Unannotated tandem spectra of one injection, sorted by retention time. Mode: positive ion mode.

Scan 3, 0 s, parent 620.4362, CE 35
large	620.4391; 603.4073; 277.2159; 233.1898; 133.0855; 89.0594
small	553.4581; 482.9231; 381.4659; 365.0185; 321.2441; 258.1469; 201.8675; 177.1121; 168.8679; 164.9207; 121.0640; 87.0439; 77.9303

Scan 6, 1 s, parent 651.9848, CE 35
large	637.5482; 488.6670; 334.9323; 223.0324; 221.1378; 176.2259; 175.8220; 133.0858; 89.0594; 87.0439; 85.9556

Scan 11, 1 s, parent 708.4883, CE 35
large	708.4969; 663.4600; 607.3925; 551.3309; 495.2694; 439.2052; 383.1417; 133.0865; 89.0598
small	691.4700; 690.0566; 377.2971; 327.0811; 326.1562; 235.8696; 105.8524

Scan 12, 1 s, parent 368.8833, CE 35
large	300.8339; 232.9078; 164.9201
small	127.1577; 75.0155; 68.9688

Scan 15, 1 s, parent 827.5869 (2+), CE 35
large	173.4607
small	1328.3103; 1301.4949; 1215.2876; 565.1447; 556.5753; 546.0972; 505.3789; 353.1645; 345.3088; 316.7386; 285.4412; 255.3401; 232.1365; 225.9738; 198.6315; 187.1569; 142.8914; 141.6219

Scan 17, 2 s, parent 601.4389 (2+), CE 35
large	173.4672; 173.4578; 133.0855
small	635.6855; 603.3703; 534.6090; 534.5618; 470.4163; 430.6498; 270.2528; 221.1375; 209.6542; 195.4100; 184.5750; 177.1124; 172.1256; 164.9207; 159.0829; 157.4025; 149.2783; 141.5959; 118.8144

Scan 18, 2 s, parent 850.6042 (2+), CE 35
large	1438.5536; 1279.3220; 797.6813; 787.2142; 677.7670; 489.6572; 479.0851; 357.4605; 273.6173; 173.4656; 173.4565; 143.7515
small	196.8180; 167.7590; 158.4307; 157.7388; 157.2503; 151.9537

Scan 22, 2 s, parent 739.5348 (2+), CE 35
large	173.4623
small	1128.9154; 691.1425; 644.8079; 540.9062; 444.6516; 421.1996; 173.3874; 171.2623; 170.8146; 141.9955; 133.6635

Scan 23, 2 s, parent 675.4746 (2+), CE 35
large	173.4616
small	1078.1329; 477.2872; 421.1661; 388.9865; 357.7212; 332.7478; 256.8844; 244.7180; 201.3265; 193.4516; 171.2841; 139.9271; 133.0855; 130.2871

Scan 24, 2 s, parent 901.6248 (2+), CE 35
large	173.4631
small	1339.1461; 1190.7166; 1101.4612; 915.1725; 906.8312; 795.0002; 486.2788; 404.5490; 388.6928; 310.0707; 293.7054; 247.9901; 194.9078; 193.8518; 186.4310

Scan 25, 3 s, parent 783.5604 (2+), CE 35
large	173.4584; 147.3660; 147.3562
small	1162.2853; 381.2982; 369.1039; 319.6033; 246.4430; 219.1552; 209.4079; 209.3960; 147.3752; 147.3462; 147.3187; 141.5992

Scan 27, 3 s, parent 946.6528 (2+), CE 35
large	173.4634
small	1549.5072; 1192.7932; 965.2366; 909.8773; 861.5945; 672.3356; 533.6059; 386.9378; 342.6596; 299.8030; 292.9125; 289.7170; 261.9925; 235.4991; 194.3204; 191.8438; 191.5296; 180.9863; 180.0395; 173.4543

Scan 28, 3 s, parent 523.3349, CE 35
large	173.4642; 173.4550
small	427.2438; 348.4969; 228.7083; 224.4376; 210.9112; 185.4029; 150.7853; 148.4377; 132.5809; 122.7257; 89.0595

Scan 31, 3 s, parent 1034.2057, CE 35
large	398.0235; 375.0834; 332.7700; 280.2788; 264.0848; 250.7732; 178.0662; 159.0942; 140.0749; 137.0699; 132.0688

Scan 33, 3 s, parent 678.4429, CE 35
large	596.2356; 589.1422; 505.0959; 478.9791; 347.2509; 302.8280; 278.9351; 247.8367; 220.7818; 175.1519; 80.0027

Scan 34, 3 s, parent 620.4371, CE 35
large	620.4388; 603.4083; 277.2154; 89.0594
small	527.4362; 514.4702; 387.0043; 324.2125; 166.1965; 133.0856; 121.0639; 95.9473; 91.0145

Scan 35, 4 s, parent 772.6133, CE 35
large	524.4665; 483.2484; 360.3681; 308.1010; 284.9755; 188.1838; 159.1151; 142.1717; 125.8384; 112.9121; 100.9469; 98.0182; 98.0122; 94.9661; 89.0595; 87.0436

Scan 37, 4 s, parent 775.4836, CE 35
large	421.4536; 361.3307; 161.0150; 156.8099; 133.0852; 105.8636; 94.0136; 89.0594

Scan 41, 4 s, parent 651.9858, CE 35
large	512.1379; 465.8489; 459.8759; 281.9827; 279.0525; 274.0662; 221.1377; 177.1114; 145.8412; 133.0855; 89.0594; 85.1009

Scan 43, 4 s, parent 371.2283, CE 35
large	295.2875; 240.0933; 139.1116; 129.0542; 111.0439; 80.0238; 71.0854

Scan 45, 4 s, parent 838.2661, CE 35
large	672.7393; 538.6619; 500.5091; 412.4781; 304.7616; 205.8095; 132.9581; 129.1268

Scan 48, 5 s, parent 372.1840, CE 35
large	372.1843; 327.2001; 133.0855; 89.0594
small	350.1516; 273.1450; 143.8674; 128.8273; 106.0646; 71.0784

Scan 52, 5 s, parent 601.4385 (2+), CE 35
large	417.2583; 177.1115; 173.4651; 173.4553; 134.0887; 133.0854
small	1029.1001; 959.8663; 752.4811; 422.5748; 416.2567; 375.3728; 265.1008; 254.0681; 213.4318; 181.6828; 178.1162; 169.5771; 168.7151; 140.2948; 125.3989; 118.5316

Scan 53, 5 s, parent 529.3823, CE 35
large	513.2142; 349.0773; 226.7548; 209.8237; 156.1667; 133.0854; 89.0594

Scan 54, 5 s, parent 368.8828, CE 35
large	300.8347; 232.9071; 164.9200
small	151.1053; 138.9251; 90.0382; 76.9860

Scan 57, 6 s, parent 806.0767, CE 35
large	767.4043; 614.6501; 552.7789; 433.9542; 362.1133; 356.9202; 345.1783; 249.0221; 171.9162; 133.0854; 116.1117; 114.0521; 108.8915; 89.0594; 87.0436

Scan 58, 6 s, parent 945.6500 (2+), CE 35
large	173.4601
small	1527.3186; 802.0023; 799.3553; 533.5416; 214.9069; 179.8030; 174.0943; 162.5383

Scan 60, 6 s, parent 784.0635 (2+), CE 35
large	173.4633
small	1010.9159; 895.8885; 684.4755; 502.7161; 461.2377; 284.9422; 276.9103; 258.1788; 191.1526; 190.1467; 182.3444; 181.5388; 177.1357; 167.5480; 162.1077; 133.0860

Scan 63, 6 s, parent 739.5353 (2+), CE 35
large	173.4594
small	1209.3756; 411.0457; 409.6718; 313.8026; 202.0629; 199.5558; 165.1980; 147.7150; 129.0907

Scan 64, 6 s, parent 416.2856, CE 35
large	371.2286; 317.2972; 217.0575; 164.9200; 104.9203; 102.9371; 98.0838; 89.0596; 81.8741

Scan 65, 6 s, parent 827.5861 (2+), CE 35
large	173.4588
small	1475.9187; 1293.4678; 1283.7283; 1057.6826; 932.1237; 689.1326; 656.1101; 536.5703; 526.9984; 259.5089; 242.5999; 231.3222; 184.2828; 145.1421; 144.7553; 137.3172

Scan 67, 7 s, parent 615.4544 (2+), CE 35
large	173.4633; 147.3587; 147.3490; 133.0856
small	1182.8047; 1027.2957; 565.5323; 308.2806; 251.1389; 243.1511; 151.6016; 147.3781; 147.3689; 147.3394; 147.3314; 141.1932; 134.1226; 132.2993; 128.6856

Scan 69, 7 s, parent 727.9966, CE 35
large	717.9644; 663.9838; 662.1500; 634.2607; 523.7950; 495.7321; 344.7756; 314.1703; 294.9353; 250.9064; 215.0785; 205.8763; 92.9502; 89.0598; 87.9449

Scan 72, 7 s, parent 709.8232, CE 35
large	664.4603; 642.2744; 621.8646; 608.3965; 496.2727; 440.2084; 428.0655; 365.3300; 184.9454; 164.9209; 133.0864; 89.0600

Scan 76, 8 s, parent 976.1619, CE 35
large	888.4774; 640.7438; 581.5928; 533.6335; 433.6943; 326.3735; 273.3148; 212.9535; 204.1054; 143.1245; 107.0727; 102.9850

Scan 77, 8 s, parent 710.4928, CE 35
large	696.0740; 659.6425; 394.9188; 334.2977; 333.6989; 254.9810; 225.2527; 133.0861; 89.0598; 87.0444; 84.0180

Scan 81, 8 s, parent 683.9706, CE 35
large	623.4595; 547.6534; 515.3349; 354.1369; 314.7717; 240.9786; 229.8268; 172.8726; 133.0855; 115.0745; 89.0593

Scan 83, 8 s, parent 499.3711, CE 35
large	418.4835; 359.9371; 355.0594; 341.0643; 335.8810; 294.8777; 271.8847; 251.2521; 202.9832; 164.9203; 104.1005; 89.0594

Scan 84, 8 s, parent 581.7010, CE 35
large	480.4320; 469.9850; 133.0858; 119.8567; 79.9808

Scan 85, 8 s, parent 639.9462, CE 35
large	420.9473; 133.0853; 93.9755; 83.1102

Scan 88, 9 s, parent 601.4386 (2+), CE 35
large	173.4614; 133.0855
small	726.3896; 698.0890; 632.6357; 491.5150; 417.2592; 256.2834; 221.5428; 161.7659; 144.8276; 138.0684; 136.5726; 134.0889; 126.2402; 119.8242; 118.5078; 118.2071; 117.0905; 115.7479

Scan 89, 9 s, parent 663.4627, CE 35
large	663.4621; 551.3264; 495.2656; 439.2030
small	607.3898; 383.1413; 343.6891; 327.0775; 254.2097; 246.3122; 221.1384; 200.9448; 166.7952; 134.1082

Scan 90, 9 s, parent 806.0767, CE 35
large	641.6547; 619.7577; 340.0148; 243.0705; 198.1384; 192.8859; 144.8575; 133.0858; 127.0569; 104.8638; 89.0594

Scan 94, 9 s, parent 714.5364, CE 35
large	669.5488; 641.0883; 608.4351; 500.9555; 239.9397; 165.0852; 133.0863; 127.9808; 126.0863; 89.0599

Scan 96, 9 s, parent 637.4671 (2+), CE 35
large	173.4668; 173.4576
small	1225.1908; 919.6588; 564.6550; 264.3548; 227.9623; 185.3786; 156.8455; 133.0854; 123.9920; 118.3910

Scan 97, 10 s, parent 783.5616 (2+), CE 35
large	173.4602; 147.3624; 147.3525
small	404.4968; 389.4992; 288.1765; 266.6559; 230.1027; 223.8999; 209.7586; 147.7872; 147.3818; 147.3725; 147.3433; 147.3328; 133.9868

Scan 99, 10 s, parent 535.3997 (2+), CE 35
large	177.1116; 173.4593; 133.0854
small	375.4857; 342.1356; 320.4787; 221.1374; 173.5552; 168.8256; 166.6404; 165.4895; 134.0889; 119.8911; 118.5437; 104.0321

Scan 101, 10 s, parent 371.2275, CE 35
large	354.8287; 164.9203; 147.0647; 129.0543; 111.0436; 96.0201; 94.8798; 89.0594; 71.0852

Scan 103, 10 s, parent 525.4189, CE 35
large	421.0083; 306.8513; 177.1117; 166.0348; 164.9199; 163.8862; 159.0686; 133.0858; 111.0161; 89.0594; 87.0440; 76.9862

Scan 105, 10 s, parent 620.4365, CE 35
large	620.4398; 603.4078; 233.1891; 89.0594
small	453.2561; 428.1955; 302.8144; 277.2155; 274.3023; 244.7265; 211.2508; 177.1120; 165.0902; 164.1665; 144.0810; 133.0857; 121.0647; 88.0787

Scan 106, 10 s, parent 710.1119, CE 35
large	664.4611; 496.2729; 402.1170; 383.3335; 177.1125; 164.9211; 133.0865; 89.0600
small	374.1425; 163.9332; 138.0821; 116.1266

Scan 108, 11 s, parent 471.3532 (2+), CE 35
large	173.4583
small	760.8708; 436.8715; 195.0789; 171.4778; 164.2558; 149.6128; 134.8435; 133.0856; 116.3043; 110.9764; 108.7834; 107.3434; 104.5531

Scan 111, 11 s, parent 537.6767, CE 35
large	271.1211; 257.2426; 252.7168; 213.9283; 211.1978; 146.9720; 133.0855; 117.9077; 89.0594; 72.0315; 71.9690

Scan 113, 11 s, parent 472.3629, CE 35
large	173.4586
small	465.3404; 163.2194; 104.7757

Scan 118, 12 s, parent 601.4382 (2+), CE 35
large	173.4591; 133.0854
small	829.5168; 805.1472; 609.8568; 585.4493; 577.8848; 461.8547; 319.6831; 288.3214; 271.5833; 266.9050; 239.0204; 221.1380; 183.0114; 177.1114; 173.1080; 166.7917; 161.4536; 145.7386; 134.0889; 131.6647

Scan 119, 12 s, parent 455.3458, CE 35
large	439.0115; 366.0517; 362.3195; 150.8544; 124.1129; 107.9912

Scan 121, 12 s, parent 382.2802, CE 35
large	284.8693; 164.9202
small	276.3347; 273.9444; 179.1905; 142.0669; 115.0750

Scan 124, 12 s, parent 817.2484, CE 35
large	799.6190; 797.8954; 785.6304; 667.5533; 512.3353; 443.9369; 334.0885; 332.3387; 298.2411; 150.8865; 136.0171; 133.0858; 131.8264; 108.8565; 104.8894; 89.0594

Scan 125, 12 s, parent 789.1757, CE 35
large	409.3750; 378.7751; 361.0889; 214.2745; 211.1436; 205.1824; 201.8111; 185.0204; 177.1120; 172.0261; 161.8307; 115.1361; 89.0594

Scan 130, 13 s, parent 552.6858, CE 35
large	490.0305; 269.0990; 177.1116; 135.0711; 133.0862; 125.0935; 89.0594

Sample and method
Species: Homo sapiens
MS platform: Obitrap ID-X Tribrid
Run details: time: 219 days post-mortem; material: tibial bone; decomposition stage: Skeletonised; clinical group: deceased body donor; method: reversed-phase C18, positive ESI, lipidomics
Study: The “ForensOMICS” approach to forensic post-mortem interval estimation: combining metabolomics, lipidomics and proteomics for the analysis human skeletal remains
